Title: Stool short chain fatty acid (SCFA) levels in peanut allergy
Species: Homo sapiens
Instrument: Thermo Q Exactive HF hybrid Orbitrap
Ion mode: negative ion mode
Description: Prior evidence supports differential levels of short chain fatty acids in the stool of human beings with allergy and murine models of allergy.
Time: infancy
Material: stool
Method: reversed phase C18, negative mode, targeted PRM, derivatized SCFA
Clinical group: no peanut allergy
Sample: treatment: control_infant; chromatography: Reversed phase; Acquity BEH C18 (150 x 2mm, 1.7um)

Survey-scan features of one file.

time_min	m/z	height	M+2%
8.85	242.8746	8.4e3	-
8.85	233.9663	7.8e3	-
8.85	323.9005	6.8e3	-
8.85	295.8818	6.1e3	-
8.85	488.8288	5.3e3	-
8.85	174.9964	1.3e4	-
8.85	167.9740	1.1e4	-
8.85	235.9903	9.3e3	-
8.85	204.9561	5.6e3	-
8.85	494.7841	8.7e3	-
8.85	425.1255	7.7e3	-
8.85	210.9366	5.9e3	-
8.85	402.8989	5.9e3	-
8.86	267.8729	2.8e4	-
8.86	330.8993	1.3e4	-
8.86	243.9559	5.5e3	-
8.86	363.7740	1.7e4	-
8.86	265.8509	1.7e4	-
8.86	301.9183	1.3e4	-
8.86	477.0778	1.3e4	-
8.86	345.1716	1.2e4	-
8.86	361.7762	1.1e4	-
8.86	166.9815	8.2e3	-
8.86	210.9832	6.2e3	-
8.86	292.8705	5.5e3	-
8.87	163.8965	2.6e4	-
8.87	299.9191	2.5e4	-
8.87	265.8899	1.4e4	-
8.87	174.9139	1.2e4	-
8.87	365.7713	1.1e4	-
8.87	320.9038	8.8e3	-
8.87	235.8613	8.1e3	-
8.87	180.9294	6.9e3	-
8.87	212.9104	6.2e3	-
8.87	493.0697	6.2e3	-
8.87	349.1093	5.9e3	-
8.87	271.1552	5.4e3	-
8.87	491.0727	1.9e4	-
8.87	171.8310	8.6e3	-
8.87	292.0940	6.2e3	-
